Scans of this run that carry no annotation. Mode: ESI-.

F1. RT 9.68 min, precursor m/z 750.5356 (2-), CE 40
750.5382: 1000, 330.2524: 365, 329.2493: 201, 279.2330: 175, 331.2562: 150, 301.2182: 72, 285.2611: 65, 140.0099: 64, 943.6785: 59, 196.0376: 55, 255.2357: 54, 1046.2882: 52, 870.1669: 51, 286.2635: 50, 427.3330: 48, 302.2202: 46, 307.2666: 46, 314.5591: 40

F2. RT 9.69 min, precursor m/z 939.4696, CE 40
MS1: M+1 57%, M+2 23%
78.9575: 1000, 583.2314: 615, 283.2641: 212, 539.2424: 160, 847.4602: 151, 196.0370: 143, 480.3069: 138, 288.9754: 122, 270.9659: 102, 555.2368: 91, 69.9633: 80, 323.0726: 75, 510.2956: 73, 254.9700: 67

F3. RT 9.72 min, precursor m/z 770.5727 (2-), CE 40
279.2326: 1000, 770.5726: 578, 283.2640: 415

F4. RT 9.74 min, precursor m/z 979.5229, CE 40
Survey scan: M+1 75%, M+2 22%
149.9358: 1000, 90.9321: 707, 91.9299: 687, 193.9261: 568, 90.9220: 339, 109.9403: 260, 192.9288: 227, 93.9458: 159, 107.9251: 141, 146.9216: 99, 592.4673: 96, 719.6513: 91, 601.3112: 90, 284.0760: 85

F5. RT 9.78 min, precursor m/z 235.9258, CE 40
225.2390: 1000, 108.4559: 822, 87.6909: 777, 208.2671: 746

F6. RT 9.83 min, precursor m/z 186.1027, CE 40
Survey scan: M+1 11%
186.1029: 1000, 170.0712: 199, 116.9946: 50, 145.0763: 49, 158.8920: 38, 92.9943: 30, 97.9298: 30, 166.9919: 30, 99.9241: 25, 142.8971: 25, 126.9981: 17, 143.8781: 16, 110.9093: 14

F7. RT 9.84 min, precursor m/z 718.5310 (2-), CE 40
718.5300: 1000, 282.2520: 641, 281.2480: 522, 255.2328: 438, 256.2365: 377, 283.2550: 321, 257.2406: 152, 140.0110: 71, 1273.5466: 50, 631.1594: 50, 123.0227: 44, 193.9227: 44, 131.3784: 44, 973.6987: 43, 453.6367: 42, 453.9492: 42, 219.5521: 37

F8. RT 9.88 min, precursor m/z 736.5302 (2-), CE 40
303.2324: 1000, 736.5300: 895, 450.2988: 145, 140.0099: 75, 432.2875: 69, 259.2430: 63, 253.2536: 59, 196.0377: 50

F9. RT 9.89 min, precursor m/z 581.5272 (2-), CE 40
535.5208: 1000, 297.2937: 690, 378.8831: 573, 116.3976: 560, 143.3070: 515, 102.3328: 510, 118.7901: 480

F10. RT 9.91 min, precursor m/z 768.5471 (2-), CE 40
768.5479: 1000, 304.2361: 479, 303.2324: 379, 284.2673: 311, 283.2639: 264, 305.2390: 242, 285.2698: 121, 140.0105: 75, 196.0371: 41, 481.3134: 41, 482.3141: 38, 259.2422: 23

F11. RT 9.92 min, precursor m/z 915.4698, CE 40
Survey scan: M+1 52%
78.9575: 1000, 583.2333: 501, 823.4615: 176, 196.0370: 152, 539.2401: 148, 603.2037: 133, 555.2403: 132, 480.3092: 81, 283.2630: 81, 288.9751: 72, 84.0830: 59, 305.6919: 56, 119.9842: 55, 754.8446: 52, 278.8659: 51, 897.4019: 51, 284.2665: 49, 106.9309: 49

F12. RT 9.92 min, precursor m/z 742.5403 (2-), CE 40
281.2482: 1000, 742.5406: 506, 279.2328: 70

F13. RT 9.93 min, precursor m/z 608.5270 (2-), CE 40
562.5206: 1000, 308.2988: 175, 104.0810: 163, 210.4075: 162, 182.2248: 162, 654.4643: 161, 85.1735: 157, 96.8999: 149

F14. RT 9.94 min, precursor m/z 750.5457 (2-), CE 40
750.5456: 1000, 301.2167: 516, 305.2484: 161, 466.3330: 151, 257.2278: 59, 140.0097: 58, 777.8409: 34, 249.7806: 33, 1478.9741: 32, 149.1324: 32, 120.4208: 31, 303.7583: 30, 166.0597: 29, 202.2902: 29, 464.9196: 28, 158.4638: 25

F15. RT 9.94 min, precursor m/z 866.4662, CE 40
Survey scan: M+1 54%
78.9575: 1000, 866.4654: 665, 196.8943: 517, 283.2647: 392, 99.9243: 309, 179.8915: 269, 806.4240: 221, 546.2286: 185, 115.9194: 177, 848.4599: 172, 141.9592: 123, 152.9944: 117, 180.8991: 111, 303.2340: 102, 419.2555: 69, 114.9480: 67, 779.5210: 59, 530.7671: 51

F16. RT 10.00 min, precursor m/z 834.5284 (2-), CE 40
766.5406: 1000, 283.2643: 647, 303.2331: 457, 152.9944: 136, 747.4990: 125, 774.5738: 88, 766.6805: 69, 259.2444: 54, 327.2331: 50, 419.2573: 45

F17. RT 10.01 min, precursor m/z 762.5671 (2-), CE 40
255.2331: 1000, 702.5464: 834, 329.2492: 591, 450.2993: 73, 327.2343: 59, 446.3061: 48

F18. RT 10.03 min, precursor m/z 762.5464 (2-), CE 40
255.2332: 1000, 702.5455: 871, 762.5452: 678, 329.2491: 535, 450.3000: 111, 303.2332: 57, 327.2337: 54, 464.3149: 42, 196.0381: 42

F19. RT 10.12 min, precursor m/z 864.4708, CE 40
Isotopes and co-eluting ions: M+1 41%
78.9575: 1000, 804.5891: 553, 864.4696: 501, 327.2319: 478, 96.9586: 278, 283.2661: 254, 97.9300: 223, 194.9002: 211, 846.4611: 196, 113.9248: 145, 494.3651: 131, 527.4810: 130, 342.2959: 125, 177.8968: 112, 669.4399: 100, 120.9699: 99, 165.8949: 96, 138.9306: 93

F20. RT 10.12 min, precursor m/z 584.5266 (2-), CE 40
538.5207: 1000, 280.2640: 221, 296.2593: 123, 237.2232: 120, 155.6239: 120, 593.5054: 116, 307.5507: 115, 84.6208: 115, 565.0323: 114, 93.7256: 113, 267.4219: 111

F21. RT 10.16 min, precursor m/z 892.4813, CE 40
78.9575: 1000, 832.5901: 802, 327.2333: 790, 297.2795: 710, 892.4827: 522, 196.8942: 340, 99.9244: 268, 179.8917: 235, 832.4342: 203, 152.9948: 181, 283.2650: 152, 522.3551: 140, 115.9190: 132, 283.2392: 113, 874.4748: 106, 141.9594: 77, 168.0415: 74, 832.7308: 69

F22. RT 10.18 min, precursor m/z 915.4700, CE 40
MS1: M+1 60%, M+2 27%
78.9575: 1000, 583.2358: 418, 283.2641: 204, 823.4527: 192, 196.0373: 181, 539.2419: 176, 603.2038: 135, 270.9666: 90, 480.3093: 81, 555.2383: 74, 481.3122: 73, 537.2291: 69, 288.9749: 61, 252.9570: 57, 155.9020: 52

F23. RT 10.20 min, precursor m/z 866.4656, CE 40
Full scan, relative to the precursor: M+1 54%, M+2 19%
78.9575: 1000, 866.4652: 712, 196.8941: 453, 99.9244: 337, 283.2650: 324, 179.8909: 247, 806.4239: 237, 115.9193: 187, 848.4558: 179, 152.9946: 135, 546.2322: 126, 141.9590: 125, 303.2332: 88, 114.9477: 65, 180.8996: 59, 196.0375: 50, 806.5784: 49, 764.5256: 47

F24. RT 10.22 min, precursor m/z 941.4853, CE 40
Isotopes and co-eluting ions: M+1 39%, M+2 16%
78.9574: 1000, 583.2348: 419, 849.4743: 179, 196.0372: 170, 539.2435: 163, 555.2397: 137, 283.2651: 122, 629.2184: 96, 270.9672: 95, 497.2646: 79, 181.9165: 75, 829.1956: 63, 578.3477: 62, 282.2948: 59

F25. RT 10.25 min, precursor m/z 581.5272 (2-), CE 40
535.5182: 1000, 905.1956: 767, 329.7529: 761, 694.4748: 740, 558.4311: 728, 1120.1521: 693, 287.7881: 656, 115.8837: 542

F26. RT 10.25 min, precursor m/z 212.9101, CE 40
118.9229: 1000, 212.9100: 207, 192.9901: 131, 164.9957: 53, 112.9842: 45, 144.9893: 44

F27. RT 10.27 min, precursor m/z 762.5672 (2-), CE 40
255.2333: 1000, 702.5454: 839, 329.2509: 115, 327.2324: 52

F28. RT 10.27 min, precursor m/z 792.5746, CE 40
329.2491: 1000, 283.2642: 596, 78.9575: 198, 480.3097: 97, 140.0104: 86, 255.2334: 70, 196.0373: 47, 732.5555: 42

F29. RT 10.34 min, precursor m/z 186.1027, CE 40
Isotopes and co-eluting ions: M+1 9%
186.1029: 1000, 170.0715: 165, 99.9243: 81, 115.9193: 61, 158.8921: 47, 145.0758: 47, 116.9943: 40, 97.9297: 34, 142.8969: 32, 127.8877: 29, 166.9917: 24, 56.0796: 18, 92.9940: 17

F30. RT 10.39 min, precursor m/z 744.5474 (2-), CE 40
744.5485: 1000, 280.2356: 596, 279.2326: 541, 284.2675: 298, 281.2393: 276, 283.2639: 241, 285.2697: 115, 140.0104: 57, 196.0368: 41, 255.2321: 32, 481.3094: 30, 482.3145: 30, 1013.2657: 26, 325.2214: 26, 439.8367: 25

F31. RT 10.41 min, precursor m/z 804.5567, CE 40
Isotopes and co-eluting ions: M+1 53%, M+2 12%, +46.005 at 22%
327.2337: 1000, 281.2484: 777, 297.2808: 556, 804.5598: 526, 78.9574: 472, 744.5577: 373, 255.2332: 259, 283.2437: 243, 385.1053: 86, 193.0471: 80, 350.1631: 79, 198.8446: 77, 219.2132: 76

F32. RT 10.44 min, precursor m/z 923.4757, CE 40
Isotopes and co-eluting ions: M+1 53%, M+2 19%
78.9574: 1000, 567.2383: 516, 539.2446: 254, 831.4575: 233, 523.2474: 179, 187.8925: 137, 464.3151: 99, 519.2168: 87, 155.9021: 83, 521.2363: 69, 555.2393: 62, 721.6157: 55, 541.5004: 52, 601.0751: 51, 363.3421: 49, 65.0921: 47, 465.3218: 47, 170.8891: 45

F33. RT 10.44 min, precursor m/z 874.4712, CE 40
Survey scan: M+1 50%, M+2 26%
78.9575: 1000, 196.8942: 588, 874.4734: 441, 99.9244: 357, 179.8913: 354, 530.2328: 291, 856.4742: 166, 115.9197: 142, 814.4283: 142, 267.2693: 142, 403.2614: 123, 141.9591: 72, 180.9003: 69, 114.9479: 60, 642.9436: 60, 62.9625: 59, 168.0825: 59, 337.3867: 59

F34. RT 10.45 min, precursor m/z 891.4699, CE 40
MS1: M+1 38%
78.9575: 1000, 583.2341: 373, 799.4661: 185, 579.2037: 136, 539.2466: 106, 196.0380: 106, 555.2389: 88, 510.3484: 54, 170.8879: 53, 725.4045: 52, 114.9401: 48, 96.0145: 46

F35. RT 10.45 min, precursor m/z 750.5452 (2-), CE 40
750.5460: 1000, 331.2648: 929, 436.2804: 103, 1261.1178: 51, 418.2716: 51

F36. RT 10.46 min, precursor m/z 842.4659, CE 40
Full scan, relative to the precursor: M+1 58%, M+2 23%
78.9574: 1000, 842.4656: 938, 196.8937: 446, 279.2323: 444, 283.2647: 425, 99.9245: 270, 179.8913: 247, 115.9194: 232, 782.4227: 229, 152.9946: 165, 141.9595: 154, 114.9478: 146, 824.4555: 121, 327.2337: 121, 782.6262: 117, 180.8998: 97, 601.4182: 94, 774.5629: 90

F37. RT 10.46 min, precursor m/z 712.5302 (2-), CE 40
279.2326: 1000, 712.5307: 613, 450.2977: 84

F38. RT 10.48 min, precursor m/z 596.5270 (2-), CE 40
550.5204: 1000, 294.2806: 247, 370.6208: 179, 721.8784: 159, 142.1774: 158, 419.3825: 156, 532.8324: 156, 166.9959: 155, 237.6713: 145, 85.9919: 145, 371.2303: 144, 86.9984: 140, 250.7483: 139, 122.4725: 136, 159.1465: 136, 186.8050: 135, 124.2252: 126

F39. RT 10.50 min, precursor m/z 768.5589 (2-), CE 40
768.5533: 1000, 307.2638: 606, 309.2799: 556, 281.2486: 262, 279.2328: 256, 304.2352: 166, 303.2322: 95, 284.2675: 95, 140.0101: 81, 283.2638: 62, 305.2366: 55, 285.2701: 44, 196.0366: 35, 937.7313: 35, 197.0406: 31, 275.4004: 28, 722.3926: 27, 513.9650: 27

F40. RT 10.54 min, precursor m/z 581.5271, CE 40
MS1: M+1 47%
535.5204: 1000, 74.8887: 815, 244.9046: 808, 159.8004: 760, 334.7063: 726, 162.8235: 725, 350.9872: 724, 61.9520: 655

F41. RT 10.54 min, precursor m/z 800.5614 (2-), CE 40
800.5613: 1000, 327.2330: 620, 490.3317: 199, 283.2422: 175, 196.0372: 68, 472.3180: 67, 293.2864: 48, 140.0101: 39, 305.9992: 39, 751.7571: 39, 216.4675: 35, 482.6398: 35, 135.0007: 33, 252.7070: 32, 217.4300: 28

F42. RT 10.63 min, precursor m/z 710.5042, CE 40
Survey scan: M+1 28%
115.9194: 1000, 158.9747: 252, 663.6719: 78, 442.8537: 70, 233.8169: 70, 534.6864: 69

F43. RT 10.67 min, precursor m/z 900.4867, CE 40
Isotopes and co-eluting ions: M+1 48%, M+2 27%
78.9576: 1000, 196.8947: 446, 900.4893: 422, 179.8910: 418, 556.2534: 311, 99.9244: 308, 882.4750: 223, 115.9197: 208, 180.8991: 157, 366.9866: 144, 373.0745: 142, 293.2839: 140, 90.0659: 139, 113.9906: 136, 232.2336: 131

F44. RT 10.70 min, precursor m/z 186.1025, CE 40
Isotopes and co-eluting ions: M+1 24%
186.1028: 1000, 170.0713: 206, 116.9946: 75, 99.9245: 48, 125.0956: 47, 145.0762: 44

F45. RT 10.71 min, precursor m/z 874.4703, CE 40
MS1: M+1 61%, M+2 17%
78.9575: 1000, 196.8942: 442, 874.4716: 423, 99.9243: 296, 179.8912: 296, 530.2354: 270, 814.4275: 179, 267.2693: 173, 115.9194: 150, 856.4595: 146, 403.2623: 99, 180.8994: 87, 141.9590: 83, 114.9479: 83, 548.2440: 66, 116.9275: 58, 178.8834: 49

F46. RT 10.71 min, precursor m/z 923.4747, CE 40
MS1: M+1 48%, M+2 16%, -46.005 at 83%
78.9575: 1000, 567.2372: 461, 539.2441: 248, 831.4628: 227, 464.3149: 151, 465.3178: 93, 523.2480: 92, 139.9067: 88, 155.9020: 83, 521.2325: 83, 187.8919: 82, 170.8884: 75, 196.0369: 59, 519.2142: 53, 214.9385: 49, 140.0100: 44

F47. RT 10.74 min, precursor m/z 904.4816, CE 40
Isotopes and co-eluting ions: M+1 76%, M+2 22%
78.9574: 1000, 196.8938: 430, 904.4871: 358, 99.9243: 285, 179.8915: 265, 297.2795: 260, 560.2456: 235, 115.9194: 185, 141.9591: 140, 756.4164: 122, 498.0571: 108, 152.9940: 98, 627.6183: 98, 482.9238: 95, 678.7501: 93, 251.9819: 85, 377.7867: 83, 398.4828: 82

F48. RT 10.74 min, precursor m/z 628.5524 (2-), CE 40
582.5469: 1000, 283.2650: 221, 326.3055: 157, 324.2897: 83, 308.2961: 78, 255.2331: 52, 225.2223: 48, 720.0941: 41

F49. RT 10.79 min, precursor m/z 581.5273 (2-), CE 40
96.5929: 1000, 535.5228: 831, 297.2906: 649, 264.5795: 608, 558.2167: 521, 200.1227: 509, 108.7015: 482, 256.1221: 439

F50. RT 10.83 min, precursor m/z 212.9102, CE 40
118.9229: 1000, 212.9104: 263, 192.9903: 104, 164.9961: 61, 112.9846: 45, 68.9942: 43, 116.9945: 41

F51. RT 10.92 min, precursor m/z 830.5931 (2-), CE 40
770.5714: 1000, 279.2326: 751, 283.2646: 289, 281.2482: 59

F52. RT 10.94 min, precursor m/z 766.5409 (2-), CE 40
303.2325: 1000, 766.5424: 938, 283.2640: 694, 706.5662: 198, 256.2373: 132, 255.2337: 103, 480.3089: 98, 259.2433: 87, 140.0107: 77

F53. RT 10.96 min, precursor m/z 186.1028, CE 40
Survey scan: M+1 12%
186.1028: 1000, 170.0712: 183, 115.9193: 172, 99.9243: 104, 145.0759: 45, 116.9948: 44, 127.8878: 33, 92.9941: 32, 142.8969: 29, 166.9921: 27, 158.8923: 26, 61.9867: 21, 131.1236: 18, 111.8928: 17, 83.0999: 16

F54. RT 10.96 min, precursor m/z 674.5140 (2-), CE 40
255.2332: 1000, 674.5154: 446, 436.2803: 68

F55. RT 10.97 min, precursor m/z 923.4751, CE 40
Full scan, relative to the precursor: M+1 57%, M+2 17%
78.9575: 1000, 567.2372: 659, 539.2455: 219, 831.4681: 174, 523.2513: 166, 521.2344: 162, 465.3164: 126, 464.3127: 118, 214.9403: 89, 347.2490: 87, 329.6809: 84, 227.8851: 80, 281.2135: 77, 170.8890: 77

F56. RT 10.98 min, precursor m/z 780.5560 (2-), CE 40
780.5570: 1000, 303.2324: 940, 297.2797: 682, 494.3293: 81, 255.2337: 71, 196.0370: 71, 1553.0809: 66, 190.1237: 57, 247.2326: 55, 283.2646: 55, 1310.8610: 55, 468.5750: 54, 476.7213: 50, 150.7148: 47, 169.6978: 46, 268.0235: 46, 155.0605: 45, 232.3113: 44

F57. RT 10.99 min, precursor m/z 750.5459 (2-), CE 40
750.5451: 1000, 303.2324: 595, 331.2655: 315, 464.3109: 123, 115.9190: 70, 196.0367: 62, 378.6222: 51, 1307.5453: 46, 383.7549: 42, 379.6880: 40

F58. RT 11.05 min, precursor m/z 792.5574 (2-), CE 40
792.5558: 1000, 329.2487: 750, 283.2641: 605, 732.5826: 350, 285.2588: 117, 255.2328: 101, 281.2473: 101, 480.3110: 97, 282.2507: 90, 140.0096: 76, 256.2364: 75, 196.0368: 66, 327.2335: 43, 328.2388: 38, 269.2471: 31, 1049.4945: 30

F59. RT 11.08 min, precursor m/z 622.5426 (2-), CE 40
576.5369: 1000, 322.3116: 447, 96.6015: 308, 722.4855: 167, 150.2710: 161, 235.2090: 154, 105.2825: 152, 151.4161: 138, 160.8011: 136

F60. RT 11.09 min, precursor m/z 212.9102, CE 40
118.9228: 1000, 212.9103: 234, 192.9903: 109, 68.9941: 46

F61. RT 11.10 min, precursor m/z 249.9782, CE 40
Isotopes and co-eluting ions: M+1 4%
99.9240: 1000, 103.9189: 725, 186.1846: 574, 247.2205: 549

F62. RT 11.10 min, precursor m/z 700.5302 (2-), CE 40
281.2482: 1000, 255.2330: 863, 700.5323: 819, 436.2837: 78, 140.0104: 76, 196.0379: 65, 1097.0137: 51, 462.2967: 48

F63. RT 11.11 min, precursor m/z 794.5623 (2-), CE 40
794.5641: 1000, 330.2530: 259, 329.2487: 238, 284.2681: 230, 283.2648: 229, 331.2557: 152, 140.0104: 70, 285.2686: 64, 481.3142: 54, 333.2809: 46, 115.9189: 45, 656.6652: 41, 482.3158: 39, 521.0853: 35, 117.4300: 32, 126.3572: 28

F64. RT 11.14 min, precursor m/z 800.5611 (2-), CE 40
800.5634: 1000, 327.2334: 658, 490.3284: 233, 283.2423: 148, 803.0127: 66, 820.5776: 58, 1099.8599: 54, 229.1962: 52, 196.0376: 48, 739.5634: 48, 692.3695: 44, 219.8394: 40, 165.9642: 40, 168.1771: 40, 126.9865: 37

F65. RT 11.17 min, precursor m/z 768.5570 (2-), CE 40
305.2482: 1000, 768.5579: 869, 283.2642: 501, 309.2808: 70, 140.0104: 67, 480.3083: 50, 281.2480: 44

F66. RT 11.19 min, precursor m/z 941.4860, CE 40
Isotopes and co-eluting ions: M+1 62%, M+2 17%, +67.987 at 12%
78.9575: 1000, 583.2330: 471, 849.4753: 195, 283.2645: 175, 539.2436: 157, 196.0372: 136, 555.2418: 114, 629.2195: 83, 252.9560: 78, 288.9767: 71, 284.2710: 67, 481.3096: 64, 270.9660: 60, 152.0106: 60, 563.0905: 52, 709.2612: 48, 77.9329: 47, 248.0929: 46

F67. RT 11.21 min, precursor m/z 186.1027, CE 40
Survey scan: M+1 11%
186.1028: 1000, 170.0714: 199, 115.9193: 145, 99.9244: 114, 145.0759: 61, 92.9943: 40, 158.8918: 38, 61.9868: 34, 116.9944: 32, 142.8966: 28, 127.8884: 23, 101.9226: 21, 116.9193: 21, 125.0965: 20, 89.0030: 20, 70.0569: 18, 109.9399: 16

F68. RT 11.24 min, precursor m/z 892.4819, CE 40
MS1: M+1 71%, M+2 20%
78.9576: 1000, 892.4786: 601, 283.2638: 389, 99.9245: 387, 196.8944: 366, 179.8914: 247, 115.9192: 219, 832.4480: 211, 546.2315: 178, 874.4769: 175, 329.2490: 133, 536.2255: 120, 789.0956: 118, 204.9246: 110, 79.9449: 108, 138.8286: 99, 194.8790: 94

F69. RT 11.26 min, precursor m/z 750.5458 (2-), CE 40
303.2324: 1000, 750.5460: 958, 464.3125: 149, 446.3035: 82, 140.0101: 76, 259.2431: 66, 196.0376: 46, 267.2671: 40

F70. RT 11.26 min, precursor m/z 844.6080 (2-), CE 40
784.5881: 1000, 279.2325: 690, 297.2799: 298, 776.5656: 72, 293.2490: 63

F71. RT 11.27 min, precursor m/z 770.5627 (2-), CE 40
770.5640: 1000, 306.2515: 439, 305.2484: 370, 284.2661: 267, 307.2535: 249, 283.2646: 197, 285.2716: 81, 1076.1473: 55, 1174.5762: 50, 1122.6484: 49, 725.1570: 48, 347.6195: 45, 431.7216: 42, 479.7976: 40, 201.3416: 39, 174.0249: 37, 127.9496: 34

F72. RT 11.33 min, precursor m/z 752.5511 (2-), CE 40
752.5532: 1000, 304.2360: 532, 303.2325: 326, 305.2391: 240, 331.2642: 93, 140.0104: 74, 465.3182: 74, 466.3185: 60, 196.0377: 52, 447.3078: 49, 259.2425: 36, 260.2453: 28, 129.3914: 23, 121.9996: 22, 267.2690: 22

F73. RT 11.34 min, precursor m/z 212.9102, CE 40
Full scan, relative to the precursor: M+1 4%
118.9229: 1000, 212.9104: 227, 192.9902: 103, 68.9940: 50, 116.9944: 46, 164.9957: 45

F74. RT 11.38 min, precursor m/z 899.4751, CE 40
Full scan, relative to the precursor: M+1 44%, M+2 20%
78.9575: 1000, 567.2386: 657, 539.2434: 283, 807.4686: 248, 521.2336: 196, 187.8916: 157, 523.2479: 155, 139.9065: 101, 170.8881: 100, 464.3168: 96, 519.2136: 86, 214.9396: 83, 196.0379: 78, 555.2375: 76, 155.9016: 62, 280.9579: 61, 69.0871: 51

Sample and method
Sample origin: Mus musculus
Instrument: Thermo Q Exactive Plus Orbitrap
Study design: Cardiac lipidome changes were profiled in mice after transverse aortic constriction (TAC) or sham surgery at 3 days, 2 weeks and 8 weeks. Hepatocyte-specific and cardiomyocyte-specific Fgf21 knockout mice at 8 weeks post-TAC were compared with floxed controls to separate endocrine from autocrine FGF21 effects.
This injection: time: 3 days post-surgery; genotype: Fgf21 floxed control (wild type); treatment: sham surgery (control); method: negative ion mode, reversed phase C18; material: heart
Data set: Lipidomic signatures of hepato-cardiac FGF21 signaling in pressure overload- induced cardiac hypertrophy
